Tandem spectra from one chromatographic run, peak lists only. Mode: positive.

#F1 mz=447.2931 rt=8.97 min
[109.1011, 41]
[151.0758, 31]
[160.0501, 29]
[278.0885, 37]
[279.0919, 51]
[297.1098, 81]
[431.2464, 58]
[444.2240, 55]
[445.2742, 97]
[447.2884, 1000]

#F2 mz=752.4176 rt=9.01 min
[331.1519, 76]
[653.3241, 97]
[693.3375, 118]
[709.3795, 1000]
[710.3815, 721]
[711.3782, 592]
[712.3800, 337]
[713.3784, 119]
[749.4810, 98]
[749.5335, 105]

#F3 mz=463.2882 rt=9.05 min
[189.0935, 201]
[242.2848, 382]
[251.0898, 249]
[295.1312, 414]
[324.1849, 205]
[445.2728, 478]
[446.2734, 394]
[460.7968, 209]
[461.2419, 333]
[463.2845, 1000]

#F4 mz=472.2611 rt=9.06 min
[151.0802, 325]
[175.1389, 344]
[191.0319, 338]
[191.1034, 478]
[251.0962, 331]
[409.3010, 440]
[410.3141, 548]
[411.2280, 1000]
[412.2332, 885]
[444.2477, 382]

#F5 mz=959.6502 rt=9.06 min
[226.9503, 134]
[248.1372, 113]
[430.2839, 128]
[431.2919, 111]
[466.5351, 119]
[487.2304, 115]
[490.3072, 200]
[491.3145, 1000]
[492.3201, 270]
[493.3283, 208]

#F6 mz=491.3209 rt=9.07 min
[151.0750, 10]
[423.3423, 29]
[430.2855, 26]
[431.2925, 147]
[432.2939, 44]
[433.2876, 9]
[448.2898, 17]
[489.2267, 7]
[489.2917, 20]
[491.3142, 1000]

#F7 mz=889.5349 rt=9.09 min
[295.1343, 144]
[423.3452, 334]
[424.3474, 295]
[449.2743, 186]
[463.2489, 170]
[465.2480, 218]
[471.2545, 164]
[491.3122, 1000]
[550.2452, 142]
[887.5508, 179]

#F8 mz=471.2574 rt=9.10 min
[145.1015, 84]
[151.0744, 179]
[187.1465, 87]
[205.1187, 123]
[274.1612, 86]
[410.3140, 215]
[411.2260, 245]
[468.5420, 146]
[469.3253, 114]
[471.2506, 1000]

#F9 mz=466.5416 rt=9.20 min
[155.0927, 13]
[271.1644, 19]
[276.9665, 13]
[323.1500, 13]
[412.2269, 14]
[445.3685, 21]
[447.2477, 15]
[463.2842, 95]
[464.2860, 68]
[466.5347, 1000]

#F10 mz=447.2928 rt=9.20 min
[126.1399, 90]
[139.0761, 85]
[221.1255, 87]
[289.2828, 85]
[308.8890, 83]
[336.6839, 119]
[373.2428, 85]
[413.7274, 80]
[445.2705, 832]
[447.2879, 1000]

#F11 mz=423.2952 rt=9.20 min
[109.1003, 187]
[137.0626, 131]
[137.0913, 141]
[151.0762, 548]
[177.0907, 143]
[189.0965, 140]
[199.0765, 135]
[391.2661, 230]
[407.2962, 286]
[423.2894, 1000]

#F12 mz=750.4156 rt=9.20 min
[225.0972, 51]
[259.0904, 54]
[397.1891, 47]
[693.3472, 79]
[709.3808, 1000]
[710.3812, 509]
[710.9954, 54]
[711.3801, 584]
[712.3859, 145]
[713.3814, 50]

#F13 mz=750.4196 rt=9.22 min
[247.1758, 46]
[612.8527, 53]
[653.3200, 52]
[693.3517, 55]
[694.3704, 52]
[709.3828, 1000]
[710.3815, 440]
[711.3807, 555]
[712.3793, 132]
[713.3887, 92]

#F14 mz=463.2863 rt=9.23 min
[123.1205, 676]
[162.0016, 691]
[215.0010, 823]
[219.1384, 691]
[226.9435, 735]
[253.9966, 691]
[393.2073, 735]
[393.2368, 735]
[415.2391, 1000]
[448.2292, 691]

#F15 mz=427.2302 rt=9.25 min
[151.1129, 840]
[189.1405, 574]
[227.0107, 1000]
[257.2218, 531]
[285.2674, 562]
[288.9994, 556]
[314.9237, 562]
[407.4819, 636]
[410.4219, 759]
[425.4778, 691]

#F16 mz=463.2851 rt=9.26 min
[189.1350, 839]
[228.9702, 821]
[236.2621, 857]
[329.0058, 1000]
[337.1978, 893]
[349.2784, 839]
[379.8317, 893]
[385.3273, 982]
[444.2775, 929]
[454.7519, 964]

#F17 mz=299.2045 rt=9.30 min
[111.1187, 77]
[145.1115, 89]
[237.1510, 104]
[256.2646, 1000]
[257.2666, 105]
[259.2830, 98]
[280.2391, 109]
[283.1753, 126]
[297.2346, 86]
[299.2057, 137]

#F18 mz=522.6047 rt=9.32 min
[140.0024, 356]
[151.0788, 371]
[270.3156, 864]
[291.0863, 402]
[330.2220, 424]
[351.1513, 386]
[404.2646, 417]
[408.1756, 424]
[479.2631, 758]
[480.2674, 1000]

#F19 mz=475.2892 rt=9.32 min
[151.0750, 155]
[177.0906, 91]
[191.1072, 156]
[192.1109, 125]
[415.2638, 132]
[459.2801, 75]
[472.3473, 95]
[473.2650, 308]
[473.3487, 78]
[475.2821, 1000]

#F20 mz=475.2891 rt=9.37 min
[217.0312, 162]
[237.1193, 106]
[285.2217, 134]
[377.3402, 104]
[415.2585, 1000]
[416.2620, 219]
[417.2624, 146]
[472.7920, 107]
[473.2733, 300]
[473.3322, 171]

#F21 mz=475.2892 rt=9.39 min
[203.1762, 72]
[308.1401, 48]
[327.1754, 54]
[403.0800, 49]
[415.2610, 1000]
[416.2628, 227]
[459.2770, 71]
[472.3417, 53]
[473.2659, 64]
[473.3398, 51]

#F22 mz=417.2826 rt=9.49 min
[137.0654, 49]
[149.0303, 48]
[151.0822, 40]
[219.1448, 47]
[240.1245, 51]
[314.6815, 51]
[350.1836, 44]
[359.2132, 40]
[415.3481, 96]
[417.2788, 1000]

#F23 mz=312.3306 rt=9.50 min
[155.0759, 125]
[161.1140, 75]
[231.0824, 100]
[240.2726, 88]
[242.8058, 73]
[271.2799, 78]
[298.1691, 71]
[310.1269, 59]
[310.3029, 69]
[312.3280, 1000]

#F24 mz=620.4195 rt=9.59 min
[144.0778, 74]
[295.3369, 73]
[484.2707, 66]
[497.0376, 72]
[562.3200, 65]
[617.4789, 87]
[617.9329, 253]
[618.3295, 69]
[618.4429, 93]
[620.4120, 1000]

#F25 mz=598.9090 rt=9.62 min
[121.1016, 206]
[226.9521, 346]
[362.9352, 218]
[402.2231, 233]
[464.2171, 202]
[595.3800, 1000]
[595.9206, 311]
[596.3809, 268]
[596.4348, 218]
[597.3351, 210]

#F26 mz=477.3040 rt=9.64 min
[442.2614, 32]
[459.2704, 23]
[463.3573, 21]
[471.9975, 23]
[472.4905, 22]
[474.3054, 25]
[474.6908, 20]
[475.2802, 34]
[475.3279, 35]
[477.2988, 1000]

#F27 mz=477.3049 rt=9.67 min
[173.9164, 15]
[338.9339, 14]
[370.6906, 20]
[423.7628, 18]
[433.2632, 18]
[464.3328, 14]
[475.2809, 19]
[475.3279, 50]
[475.7933, 15]
[477.2998, 1000]

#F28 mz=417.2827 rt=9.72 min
[149.0261, 37]
[197.0629, 80]
[211.0629, 64]
[261.0417, 42]
[279.1435, 35]
[282.9002, 35]
[337.1295, 37]
[371.2383, 42]
[415.2102, 53]
[417.2777, 1000]

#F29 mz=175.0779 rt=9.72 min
[105.0747, 62]
[116.0563, 81]
[121.0686, 56]
[130.0423, 57]
[131.0515, 93]
[132.0529, 87]
[160.0547, 60]
[173.0785, 156]
[173.1008, 71]
[175.0750, 1000]

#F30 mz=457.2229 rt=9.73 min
[182.0834, 114]
[189.0902, 137]
[200.0609, 149]
[252.0208, 150]
[320.0816, 112]
[321.1706, 128]
[454.3297, 115]
[455.2730, 152]
[455.3094, 112]
[457.2166, 1000]

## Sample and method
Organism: Cyanobacteria
Mass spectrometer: maXis
Preparation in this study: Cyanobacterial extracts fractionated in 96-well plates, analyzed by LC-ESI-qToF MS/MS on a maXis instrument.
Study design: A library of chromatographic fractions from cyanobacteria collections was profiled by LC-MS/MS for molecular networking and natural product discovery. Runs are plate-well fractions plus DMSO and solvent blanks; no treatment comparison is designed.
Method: LC-ESI-qToF MS/MS, maXis
Study: Cyanobacteria
